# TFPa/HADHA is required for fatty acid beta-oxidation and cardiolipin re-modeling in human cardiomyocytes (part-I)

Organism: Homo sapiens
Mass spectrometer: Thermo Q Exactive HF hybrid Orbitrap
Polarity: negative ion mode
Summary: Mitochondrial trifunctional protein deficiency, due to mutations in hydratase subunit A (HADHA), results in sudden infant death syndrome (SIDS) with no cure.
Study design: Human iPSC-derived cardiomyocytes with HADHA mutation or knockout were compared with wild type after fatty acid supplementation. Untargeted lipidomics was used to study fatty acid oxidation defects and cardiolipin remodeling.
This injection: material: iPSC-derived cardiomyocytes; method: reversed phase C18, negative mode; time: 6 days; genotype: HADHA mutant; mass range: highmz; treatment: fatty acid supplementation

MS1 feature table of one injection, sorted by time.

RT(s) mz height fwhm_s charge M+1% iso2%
267 1759.1160 4.3e4 3 - - -
267 1630.0352 4.3e4 2 1 159 -
267 1811.0617 3.5e4 2 - - -
267 1820.1028 1.1e5 2 1 105 50
267 1824.1361 6.7e4 2 1 109 82
267 1669.0565 5.9e4 4 - - -
267 1278.8120 5.2e4 4 - - -
267 1251.7573 4.9e4 3 - - -
267 1709.0910 3.2e4 3 - - -
267 1764.1532 2.9e4 3 - - -
268 1548.0674 1.2e5 4 1 101 65
268 1719.0606 1.1e5 6 1 116 -
268 1546.0578 3.8e4 4 - - -
268 1633.8160 2.8e4 2 - - -
268 1479.0647 2.6e4 3 1 87 -
268 1502.0553 3.1e4 3 - - -
268 1277.8090 6.1e4 4 - - -
268 1252.7587 3.4e4 3 1 45 -
268 1742.0454 2.6e4 2 - - -
268 1733.0649 1.7e4 1 1 141 -
269 1466.0832 5.7e4 2 1 105 45
269 1547.0642 4.7e4 3 - - -
269 1257.7843 4.0e4 3 1 68 45
269 1682.0797 3.3e4 3 1 107 -
269 1631.1237 3.2e4 1 - - -
269 1311.7775 2.8e4 3 1 59 -
269 1506.0849 2.5e4 3 - - -
269 1595.0251 2.3e4 2 - - -
269 1279.8180 1.7e4 2 1 27 -
269 1695.0598 9.8e4 5 - - -
269 1540.0593 9.7e4 3 1 89 90
269 1572.0487 8.8e4 4 1 86 -
269 1360.9197 6.3e4 3 - - -
269 1420.9951 6.2e4 3 1 81 53
269 1477.0474 4.4e4 3 1 66 -
269 1645.0359 3.2e4 3 - - -
269 1485.0165 2.8e4 3 1 96 73
269 1448.0152 2.1e4 3 1 49 -
269 1579.0104 2.0e4 4 - - -
269 1557.0254 1.0e5 4 - - -
269 1746.0860 9.3e4 6 - - -
269 1496.2675 6.7e4 2 - - -
269 1495.8190 6.1e4 2 - - -
269 1225.7836 5.1e4 3 1 73 33
269 1603.0053 4.6e4 3 1 73 -
269 1362.9233 4.0e4 4 1 45 -
269 1495.0391 3.0e4 2 - - -
269 1570.0806 2.9e4 3 - - -
269 1393.9734 2.8e4 4 1 86 54
269 1579.9897 2.4e4 6 - - -
269 1496.3316 2.2e4 2 - - -
269 1525.0503 2.1e4 3 - - -
269 1498.2304 1.8e4 2 - - -
269 1412.0399 1.8e4 2 - - -
270 1639.0852 1.4e5 5 - - -
270 1670.0481 1.2e5 4 1 116 91
270 1632.0510 1.0e5 5 1 108 -
270 1621.0413 7.8e4 7 - - -
270 1419.9907 6.5e4 4 - - -
270 1394.0586 3.5e4 3 1 78 48
270 1694.0393 3.4e4 6 - - -
270 1271.8584 3.4e4 2 1 82 53
270 1251.7920 3.1e4 2 1 81 45
270 1743.0603 2.9e4 7 - - -
270 1498.2740 2.8e4 2 - - -
270 1497.8262 2.4e4 2 - - -
270 1247.8360 2.4e4 1 1 54 -
270 1495.7561 2.3e4 2 - - -
270 1708.0134 1.9e4 1 - - -
270 1686.0172 1.8e4 2 1 61 -
270 1571.0441 1.8e4 3 - - -
270 1630.0287 6.8e4 3 - - -
270 1361.9237 6.0e4 3 - - -
270 1516.0581 3.9e4 8 1 101 -
270 1301.0245 2.6e4 2 1 87 38
270 1728.1207 1.9e4 4 - - -
270 1475.0370 1.7e4 3 - - -
270 1246.8364 1.7e4 3 - - -
270 1705.0111 1.7e4 2 - - -
270 1737.0359 1.7e4 4 - - -
271 1531.0104 4.2e4 3 - - -
271 1835.2019 1.8e4 3 - - -
271 1629.0278 8.1e4 3 - - -
271 1745.0798 8.0e4 6 - - -
271 1522.0563 7.8e4 3 1 103 59
271 1718.0526 7.6e4 4 - - -
271 1860.2141 6.8e4 2 1 95 57
271 1620.0418 6.7e4 5 - - -
271 1771.2031 6.2e4 2 1 99 41
271 1631.0318 4.9e4 2 - - -
271 1692.0282 4.3e4 4 1 109 -
271 1605.0162 2.5e4 3 - - -
271 1740.0440 2.5e4 4 - - -
271 1545.0772 2.4e4 4 - - -
271 1767.0643 2.2e4 4 - - -
271 1653.1110 2.0e4 7 - - -
271 1715.0306 2.0e4 4 1 91 -
272 1644.1240 1.3e5 5 1 51 -
272 1595.1110 6.5e4 5 - - -
272 1627.0950 5.1e4 7 - - -
272 1711.1190 3.4e4 3 - - -
272 1741.0444 3.0e4 6 - - -
272 1882.1972 2.5e4 3 1 117 70
272 1709.1235 2.5e4 5 - - -
272 1717.0401 2.5e4 7 - - -
272 1863.2253 1.8e4 3 - - -
272 1594.1031 1.4e5 6 - - -
272 1646.0499 1.2e5 6 - - -
272 1664.1044 8.6e4 6 - - -
272 1668.0325 3.9e4 4 1 121 -
272 1684.1052 2.2e4 5 1 120 -
272 1810.1990 2.1e4 3 1 105 -
272 1710.1312 2.0e4 4 - - -
272 1628.0942 2.0e4 4 - - -
272 1606.0974 2.0e4 4 - - -
273 1707.0948 1.8e4 4 - - -
273 1543.0736 7.6e4 7 - - -
273 1681.1014 2.1e4 4 1 100 -
273 1733.1068 2.0e4 3 1 89 59
273 1564.0586 4.0e4 7 1 83 -
273 1690.0125 2.5e4 4 1 64 -
273 1679.1170 2.2e4 3 - - -
273 1655.0784 2.1e4 4 - - -
273 1620.1146 5.7e4 3 1 39 -
273 1640.0933 7.1e4 7 - - -
273 1683.0938 3.1e4 5 - - -
273 1596.0326 6.5e4 4 1 109 -
273 1632.1147 2.7e4 2 - - -
273 1656.1055 1.9e4 1 - - -
273 1603.0915 1.7e4 3 1 116 73
274 1579.1025 2.9e4 3 1 106 61
274 1628.0644 1.7e4 1 - - -
274 1544.0774 5.2e4 8 - - -
274 1547.0058 2.0e4 2 - - -
274 1602.0774 2.7e4 7 - - -
274 1644.0205 1.9e4 2 1 104 -
275 1518.0556 4.0e4 2 1 82 39
275 1525.0300 2.6e4 3 1 86 -
275 1631.0497 1.7e4 3 1 64 -
275 1545.0749 3.7e4 3 1 30 -
275 1551.0498 3.7e4 4 1 51 -
275 1546.0111 2.0e4 2 - - -
275 1629.0425 2.0e4 3 - - -
275 1277.8127 3.1e4 3 1 79 34
275 1557.1056 2.1e4 2 - - -
275 1227.7591 6.5e4 3 1 68 28
275 1287.7827 2.8e4 3 1 66 29
276 1562.0931 1.0e5 2 1 55 -
276 1465.0760 8.7e4 1 1 69 35
276 1521.0898 3.0e4 1 - - -
276 1511.0804 1.3e5 2 1 93 -
276 1439.0609 9.8e4 2 - - -
276 1537.0909 7.9e4 2 - - -
276 1485.0640 2.7e4 2 - - -
276 1670.1369 2.2e4 4 1 73 -
276 1543.1490 1.1e5 2 1 81 39
276 1463.0808 8.3e4 2 - - -
276 1564.1188 7.2e4 2 - - -
276 1529.1329 6.7e4 2 1 81 39
276 1542.1278 5.3e4 2 - - -
276 1588.1199 5.1e4 2 1 105 -
276 1559.1011 4.4e4 2 1 88 -
276 1555.1381 2.5e4 2 - - -
276 1558.1085 2.5e4 2 - - -
276 1500.1134 2.4e4 2 1 93 99
276 1600.1356 5.8e4 5 1 80 45
276 1614.1406 5.3e4 4 1 99 -
276 1522.1102 5.0e4 2 1 87 105
276 1415.0613 1.9e4 3 - - -
276 1875.8984 1.8e4 5 1 140 -
276 1888.8929 1.7e4 1 - - -
276 1446.6136 1.1e5 4 2 222 -
276 1319.0383 1.0e5 4 1 84 35
276 1574.1342 5.2e4 2 1 76 45
276 1333.0544 4.8e4 5 1 87 -
276 1608.1216 4.6e4 4 1 75 45
276 1800.4028 3.8e4 4 - - -
276 1852.9006 3.5e4 5 - - -
276 1864.9038 3.0e4 5 2 125 -
276 1623.1937 2.9e4 4 1 114 67
276 1845.9050 2.8e4 2 - - -
276 1521.1196 2.8e4 1 - - -
276 1862.9011 2.4e4 5 2 114 -
276 1860.4090 2.3e4 1 1 85 95
276 1890.9131 2.3e4 4 2 147 -
276 1883.4098 2.1e4 4 1 136 107
276 1552.1175 2.1e4 3 1 128 -
276 1793.3927 2.1e4 1 - - -
276 1774.4018 1.8e4 2 2 108 -
276 1893.4067 1.7e4 2 - - -
277 1824.4041 1.1e5 4 - - -
277 1797.8987 8.6e4 3 2 163 -
277 1404.1284 6.9e4 5 1 89 45
277 1448.6197 6.3e4 2 - - -
277 1458.6182 5.8e4 4 2 166 -
277 1837.8998 5.3e4 5 1 90 72
277 1838.4019 5.1e4 5 1 88 66
277 1845.4098 4.4e4 4 1 60 46
277 1852.4071 4.4e4 5 1 63 48
277 1831.9052 3.7e4 4 1 62 57
277 1819.9098 3.6e4 4 1 67 -
277 1826.4070 3.6e4 2 1 74 -
277 1826.9047 2.9e4 4 1 127 -
277 1859.9108 2.8e4 2 1 62 64
277 1867.9039 2.7e4 4 1 83 97
277 1884.9146 2.7e4 2 1 67 62
277 1867.3989 2.5e4 2 1 79 96
277 1629.1580 2.5e4 3 1 63 -
277 1455.1441 2.2e4 3 - - -
277 1854.9011 2.1e4 1 1 96 -
277 1485.1007 2.0e4 1 2 94 -
277 1892.9080 2.0e4 4 1 94 78
277 1833.3968 1.9e4 4 1 111 -
277 1847.9090 1.9e4 2 - - -
277 1454.6197 1.9e4 2 - - -
277 1873.8929 1.8e4 1 - - -
277 1871.4103 2.8e4 4 2 140 -
277 1473.6193 5.1e4 5 - - -
277 1820.4116 3.3e4 4 1 62 -
277 1864.4046 3.0e4 5 - - -
277 1813.9021 2.0e4 4 1 115 -
277 1466.6280 1.7e4 4 - - -
277 1842.9187 1.0e5 3 1 89 48
277 1799.9010 7.8e4 3 1 28 -
277 1786.9187 7.5e4 3 1 48 15
277 1449.0947 7.2e4 4 - - -
277 1425.6076 6.7e4 3 2 173 -
277 1822.4046 6.6e4 3 2 156 -
277 1785.4012 4.7e4 4 2 164 -
277 1622.1382 4.3e4 4 - - -
277 1856.9212 4.3e4 4 2 121 -
277 1872.9188 4.0e4 3 - - -
277 1776.8918 3.9e4 3 2 219 -
277 1834.9094 3.6e4 4 2 207 -
277 1880.9192 3.5e4 4 - - -
277 1797.4034 3.4e4 3 - - -
277 1873.4180 3.3e4 3 1 81 57
277 1463.9307 3.2e4 3 - - -
277 1433.6050 3.1e4 3 2 153 -
277 1453.6169 3.0e4 3 - - -
277 1881.4136 3.0e4 4 - - -
277 1464.3665 3.0e4 4 1 94 -
277 1883.9152 2.9e4 4 - - -
277 1536.1476 2.7e4 2 - - -
277 1892.4129 2.7e4 2 - - -
277 1457.1425 2.6e4 3 - - -
277 1398.0419 2.0e4 3 - - -
277 1791.8918 1.9e4 4 1 89 -
277 1874.9006 1.9e4 2 - - -
277 1888.4191 1.8e4 3 2 114 -
277 1814.4043 1.8e4 2 - - -
277 1895.4021 1.7e4 2 - - -
277 1808.4242 1.5e5 3 2 247 -
277 1815.4282 1.1e5 3 2 214 -
277 1594.1530 6.6e4 4 - - -
277 1849.4158 6.4e4 4 2 183 -
277 1508.1847 4.6e4 4 1 81 39
277 1390.1116 2.6e4 4 - - -
277 1848.4095 2.3e4 2 - - -
277 1713.3675 1.8e4 2 1 106 -
277 1913.9121 1.7e4 4 - - -
278 1786.4172 8.5e4 3 1 56 -
278 1801.4139 6.0e4 3 2 173 -
278 1828.4072 3.7e4 4 2 112 -
278 1866.9029 3.1e4 4 - - -
278 1465.6420 2.4e4 3 - - -
278 1842.4166 7.2e4 3 1 156 100
278 1457.6429 4.4e4 3 2 88 -
278 1796.9017 3.0e4 3 - - -
278 1335.0607 2.0e4 4 - - -
279 1837.4016 5.7e4 4 - - -
279 1831.4070 4.3e4 4 1 66 -
279 1825.8947 4.2e4 5 - - -
279 1878.4146 4.0e4 4 2 156 -
279 1507.1313 2.4e4 3 - - -
279 1870.4021 1.9e4 5 - - -
279 1848.9103 3.7e4 4 - - -
279 1813.4038 3.0e4 5 - - -
279 1856.4145 2.9e4 4 - - -
279 1873.9140 2.5e4 3 - - -
279 1391.1148 2.4e4 3 1 41 -
279 1595.1539 2.3e4 3 - - -
279 1921.4145 1.8e4 4 1 58 -
279 1469.1584 6.1e4 4 1 27 -
279 1872.4181 3.9e4 3 - - -
279 1846.9006 2.0e4 4 - - -
279 1713.8701 1.7e4 3 - - -
279 1825.3973 6.4e4 4 1 50 -
279 1573.1162 3.9e4 5 - - -
279 1599.1334 3.7e4 5 - - -
279 1791.3935 3.0e4 2 1 84 -
279 1452.6153 3.0e4 4 - - -
279 1790.8976 2.9e4 2 - - -
279 1867.4020 2.9e4 2 - - -
279 1623.1330 2.8e4 4 - - -
279 1881.9140 2.8e4 4 1 65 -
279 1438.6156 2.4e4 2 2 140 -
279 1913.4137 2.2e4 2 - - -
279 1498.6127 2.2e4 3 - - -
279 1551.1391 1.8e4 2 1 93 -
279 1889.9116 1.9e4 2 - - -
280 1812.4015 7.0e4 5 - - -
280 1566.1272 4.1e4 2 - - -
280 1269.8057 3.7e4 4 1 83 -
280 1451.6182 3.1e4 2 - - -
280 1853.9027 2.5e4 3 - - -
280 1790.3949 2.3e4 2 - - -
280 1380.9912 1.9e4 4 - - -
280 1459.6178 1.1e5 5 2 142 -
280 1811.9031 8.7e4 5 1 53 -
280 1295.8207 8.7e4 4 1 86 40
280 1673.1430 8.2e4 2 - - -
280 1450.6232 2.0e4 3 - - -
280 1912.9100 1.8e4 1 - - -
280 1473.1154 1.3e5 5 1 78 36
280 1486.1275 4.3e4 3 1 102 -
280 1854.4013 2.5e4 2 - - -
280 1502.1084 2.1e4 3 - - -
280 1440.6167 1.8e4 2 - - -
280 1474.6110 1.7e4 2 - - -
280 1658.1236 2.6e4 3 1 128 -
280 1672.1380 8.9e4 2 - - -
280 1497.1021 8.0e4 2 1 103 73
280 1565.1224 7.3e4 3 - - -
280 1544.1468 6.1e4 1 - - -
280 1674.1473 4.8e4 3 - - -
280 1486.6112 3.9e4 2 2 112 -
280 1499.6192 2.7e4 2 2 99 -
280 1239.7580 2.2e4 3 1 57 -
280 1561.0929 8.6e4 2 1 102 -
280 1567.1500 6.7e4 2 - - -
280 1776.1372 5.5e4 2 1 96 55
280 1585.1058 5.3e4 4 1 87 -
280 1495.0857 5.0e4 3 1 70 -
280 1530.1354 3.7e4 3 - - -
280 1362.0822 3.6e4 1 1 81 36
280 1553.1304 3.4e4 2 1 111 -
280 1536.0912 2.7e4 3 - - -
280 1612.1125 2.3e4 1 - - -
280 1511.6200 2.0e4 1 1 72 -
280 1683.1143 1.9e4 3 - - -
281 1613.0854 3.7e4 2 - - -
281 1633.0987 2.3e4 2 1 94 87
281 1643.1109 1.4e5 3 1 86 51
281 1576.0861 9.5e4 2 - - -
281 1600.0813 9.3e4 2 1 96 -
281 1723.0976 7.8e4 2 1 104 -
281 1615.0873 5.3e4 4 - - -
281 1625.0814 5.2e4 3 - - -
281 1670.1352 4.6e4 3 1 46 -
281 1584.0888 4.3e4 3 - - -
281 1693.1387 4.2e4 2 1 96 53
281 1271.7858 3.7e4 4 1 63 -
281 1609.0871 3.5e4 2 1 87 68
281 1548.0743 3.4e4 1 - - -
281 1598.0613 3.2e4 1 - - -
281 1747.0925 3.1e4 2 1 91 -
281 1607.0989 3.1e4 3 - - -
281 1664.1056 2.7e4 4 1 99 -
281 1745.0790 2.6e4 2 - - -
281 1910.3338 2.3e4 2 1 119 -
281 1684.1169 2.2e4 2 1 142 99
281 1547.0679 2.0e4 1 - - -
281 1752.1318 2.0e4 2 1 54 -
281 1667.1184 1.9e4 2 - - -
281 1750.1135 1.9e4 3 - - -
281 1722.0842 1.7e4 2 - - -
281 1675.0968 7.5e4 2 1 88 53
281 1550.0854 3.6e4 5 - - -
281 1639.1094 2.6e4 3 - - -
281 1535.0828 2.3e4 2 - - -
281 1697.0682 2.3e4 2 1 134 -
281 1635.1245 1.7e4 2 - - -
282 1577.0940 8.1e4 3 1 78 44
282 1453.1012 4.6e4 4 - - -
282 1566.0761 3.9e4 1 - - -
282 1469.1302 3.5e4 2 - - -
282 1574.0705 3.1e4 2 1 101 -
282 1606.0923 3.1e4 3 - - -
282 1670.0464 2.5e4 2 1 126 -
282 1746.0818 2.1e4 2 - - -
282 1648.0759 1.3e5 2 1 103 -
282 1592.0831 1.2e5 2 - - -
282 1640.0928 7.6e4 4 1 103 91
282 1602.0989 6.8e4 3 1 69 -
282 1672.0596 6.7e4 1 1 88 69
282 1624.0717 6.1e4 5 - - -
282 1727.1262 5.7e4 2 1 66 39
282 1614.0748 5.5e4 3 - - -
282 1669.1328 5.4e4 3 - - -
282 1653.1143 4.8e4 2 1 54 -
282 1289.7721 3.5e4 2 1 73 -
282 1599.0797 3.3e4 3 - - -
282 1494.0576 2.8e4 1 1 108 -
282 1582.1055 2.8e4 3 1 99 -
282 1751.1225 2.4e4 2 - - -
282 1749.1047 2.4e4 3 - - -
282 1638.0996 2.3e4 3 - - -
282 1443.0797 1.9e4 4 - - -
282 1632.1006 1.9e4 2 - - -
